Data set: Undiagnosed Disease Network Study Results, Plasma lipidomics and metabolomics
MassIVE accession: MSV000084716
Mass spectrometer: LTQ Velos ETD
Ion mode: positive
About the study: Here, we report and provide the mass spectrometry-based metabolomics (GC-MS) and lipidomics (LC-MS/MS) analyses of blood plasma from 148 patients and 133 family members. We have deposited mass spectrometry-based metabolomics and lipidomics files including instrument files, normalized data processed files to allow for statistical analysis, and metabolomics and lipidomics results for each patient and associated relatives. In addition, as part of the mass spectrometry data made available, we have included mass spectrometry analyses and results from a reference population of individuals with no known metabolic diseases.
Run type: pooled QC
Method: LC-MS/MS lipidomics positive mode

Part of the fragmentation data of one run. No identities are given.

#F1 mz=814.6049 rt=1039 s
mz_array <- c(146.982, 184.073, 292.155, 344.328, 364.969, 403.019, 514.135, 594.681, 609.491, 619.374, 631.471, 646.701, 689.880)
intensity_array <- c(34, 100, 6, 7, 6, 5, 4, 6, 13, 6, 67, 5, 6)

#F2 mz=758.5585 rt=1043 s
mz_array <- c(184.016, 185.050, 186.047)
intensity_array <- c(100, 26, 10)

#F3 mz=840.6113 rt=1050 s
mz_array <- c(184.108, 603.577, 627.724, 657.637, 699.090, 769.572, 780.810, 781.611, 782.605, 802.618, 803.766, 808.727, 810.737, 823.631)
intensity_array <- c(14, 17, 9, 14, 3, 3, 16, 55, 100, 53, 16, 10, 4, 4)

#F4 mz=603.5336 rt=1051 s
mz_array <- c(133.125, 135.032, 137.090, 145.084, 147.130, 149.032, 151.143, 152.991, 159.108, 161.077, 163.146, 171.000, 175.197, 177.155, 185.118, 189.076, 191.167, 193.232, 203.209, 221.252, 235.185, 245.235, 249.216, 263.154, 265.146, 267.222, 277.260, 283.229, 301.284, 319.286, 325.326, 335.319, 341.293, 529.531, 547.514, 603.525)
intensity_array <- c(2, 4, 2, 2, 4, 3, 3, 2, 2, 5, 6, 2, 5, 4, 3, 4, 3, 3, 3, 2, 2, 7, 8, 42, 5, 15, 2, 2, 5, 43, 2, 2, 5, 14, 7, 100)

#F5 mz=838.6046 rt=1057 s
mz_array <- c(558.283, 653.664, 778.592, 779.665, 780.580, 806.645)
intensity_array <- c(3, 6, 51, 12, 100, 22)

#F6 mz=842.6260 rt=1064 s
mz_array <- c(518.414, 783.093, 783.748, 784.656, 804.583, 805.602)
intensity_array <- c(3, 8, 11, 100, 75, 26)

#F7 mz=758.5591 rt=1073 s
mz_array <- c(184.070, 185.052, 186.028)
intensity_array <- c(100, 25, 10)

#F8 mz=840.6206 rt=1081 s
mz_array <- c(183.985, 500.352, 522.431, 544.319, 657.611, 712.185, 766.537, 780.523, 781.539, 782.596, 804.561, 808.624, 822.508, 823.590, 831.478)
intensity_array <- c(10, 5, 3, 6, 6, 4, 8, 29, 54, 100, 10, 52, 6, 7, 4)

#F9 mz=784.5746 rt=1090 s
mz_array <- c(184.029, 185.024, 186.032)
intensity_array <- c(100, 20, 6)

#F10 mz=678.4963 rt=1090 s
mz_array <- c(95.085, 109.101, 184.073, 209.190, 210.194, 535.472, 536.476, 537.478)
intensity_array <- c(4, 5, 11, 4, 3, 12, 15, 100)

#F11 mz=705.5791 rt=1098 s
mz_array <- c(184.073, 185.077, 186.078)
intensity_array <- c(100, 26, 12)

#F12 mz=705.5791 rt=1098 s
mz_array <- c(184.088, 185.072, 186.111, 686.518, 687.613)
intensity_array <- c(100, 32, 11, 5, 13)

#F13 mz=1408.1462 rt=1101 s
mz_array <- c(703.564, 704.568, 705.569, 717.598, 718.608, 886.645, 887.654, 888.657)
intensity_array <- c(87, 100, 19, 4, 5, 58, 85, 21)

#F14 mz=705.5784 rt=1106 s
mz_array <- c(125.000, 184.073, 185.077, 186.077)
intensity_array <- c(4, 100, 27, 11)

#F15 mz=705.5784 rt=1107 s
mz_array <- c(184.016, 185.005, 185.994, 687.514)
intensity_array <- c(100, 35, 14, 15)

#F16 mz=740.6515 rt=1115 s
mz_array <- c(184.087, 185.093, 186.085, 599.573, 710.946, 722.688)
intensity_array <- c(100, 28, 8, 6, 6, 13)

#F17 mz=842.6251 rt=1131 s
mz_array <- c(783.777, 784.667, 804.651, 805.514, 810.573)
intensity_array <- c(19, 100, 17, 4, 4)

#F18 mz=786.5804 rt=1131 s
mz_array <- c(125.000, 184.073, 185.077, 186.078, 187.081)
intensity_array <- c(4, 100, 41, 44, 8)

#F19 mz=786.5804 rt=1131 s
mz_array <- c(184.001, 185.008, 186.044, 187.120, 645.480, 743.494)
intensity_array <- c(100, 52, 39, 12, 16, 16)

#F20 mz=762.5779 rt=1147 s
mz_array <- c(184.004, 185.005, 186.031, 186.962)
intensity_array <- c(100, 50, 59, 13)

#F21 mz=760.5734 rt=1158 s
mz_array <- c(184.058, 185.042, 186.033)
intensity_array <- c(100, 33, 10)

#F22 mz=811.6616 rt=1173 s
mz_array <- c(125.000, 184.073, 185.077, 186.078)
intensity_array <- c(4, 100, 22, 10)

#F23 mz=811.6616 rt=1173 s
mz_array <- c(184.003, 185.111, 186.060, 671.548, 753.608, 754.618)
intensity_array <- c(100, 31, 15, 29, 8, 51)

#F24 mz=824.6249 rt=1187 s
mz_array <- c(184.069, 198.077, 544.388, 570.432, 641.583, 764.798, 765.564, 766.649, 792.727)
intensity_array <- c(5, 4, 33, 10, 5, 8, 40, 100, 13)

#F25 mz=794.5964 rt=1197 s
mz_array <- c(184.024, 185.027, 186.010, 526.318, 527.305, 611.496, 735.470)
intensity_array <- c(100, 17, 4, 3, 7, 6, 26)

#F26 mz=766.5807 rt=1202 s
mz_array <- c(184.040, 625.567, 706.549, 707.531)
intensity_array <- c(16, 100, 14, 8)

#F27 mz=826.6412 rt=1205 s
mz_array <- c(462.542, 546.432, 682.884, 685.067, 685.678, 764.600, 766.664, 767.547, 768.587, 769.273, 794.777, 797.337)
intensity_array <- c(4, 7, 4, 10, 5, 6, 8, 33, 100, 5, 5, 7)

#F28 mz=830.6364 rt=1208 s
mz_array <- c(146.982, 184.073, 185.076, 195.927, 200.174, 275.959, 318.056, 353.725, 395.793, 423.190, 445.269, 643.008, 646.556, 647.564, 761.098, 771.553, 802.576)
intensity_array <- c(19, 100, 11, 3, 4, 4, 3, 4, 3, 3, 5, 3, 8, 45, 4, 12, 3)

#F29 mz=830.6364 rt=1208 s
mz_array <- c(184.040, 504.335, 647.599, 770.626, 771.552, 772.608, 794.612, 812.678)
intensity_array <- c(5, 7, 11, 4, 100, 47, 3, 3)

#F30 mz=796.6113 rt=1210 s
mz_array <- c(184.062, 185.058, 186.073, 736.556, 737.564)
intensity_array <- c(100, 20, 4, 10, 4)

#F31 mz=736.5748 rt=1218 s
mz_array <- c(183.987, 185.007, 185.997)
intensity_array <- c(100, 28, 11)

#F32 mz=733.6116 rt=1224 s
mz_array <- c(184.064, 185.028, 186.082, 715.707)
intensity_array <- c(100, 28, 13, 15)

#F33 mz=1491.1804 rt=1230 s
mz_array <- c(731.587, 745.643, 760.571, 774.571, 943.591)
intensity_array <- c(51, 3, 70, 8, 100)

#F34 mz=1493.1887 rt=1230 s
mz_array <- c(731.613, 732.593, 733.579, 745.547, 746.668, 760.572, 761.594, 762.597, 774.563, 775.625, 776.544, 943.661, 944.686, 945.654, 1434.078)
intensity_array <- c(31, 54, 27, 3, 6, 42, 77, 39, 5, 10, 6, 50, 100, 71, 4)

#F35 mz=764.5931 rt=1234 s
mz_array <- c(125.000, 184.073, 185.077, 186.078, 187.081)
intensity_array <- c(3, 100, 42, 47, 10)

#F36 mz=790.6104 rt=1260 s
mz_array <- c(125.000, 184.073, 185.077, 186.078, 187.081)
intensity_array <- c(4, 100, 44, 40, 10)

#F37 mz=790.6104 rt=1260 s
mz_array <- c(184.037, 185.020, 186.033, 187.067)
intensity_array <- c(100, 49, 41, 8)

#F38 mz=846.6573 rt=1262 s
mz_array <- c(184.090, 787.676, 788.656, 808.738, 809.680)
intensity_array <- c(31, 17, 100, 10, 5)

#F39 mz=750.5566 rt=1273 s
mz_array <- c(146.982, 184.073, 185.077, 495.266, 551.329, 604.535, 607.391, 626.519, 663.455)
intensity_array <- c(12, 66, 10, 55, 100, 4, 72, 5, 17)

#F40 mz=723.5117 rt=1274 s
mz_array <- c(184.128, 186.073, 577.476, 582.495, 598.601, 599.576, 603.530, 607.254, 625.576, 663.568, 664.435, 665.289, 680.585, 705.685)
intensity_array <- c(3, 3, 7, 5, 11, 33, 5, 4, 11, 45, 100, 5, 3, 5)
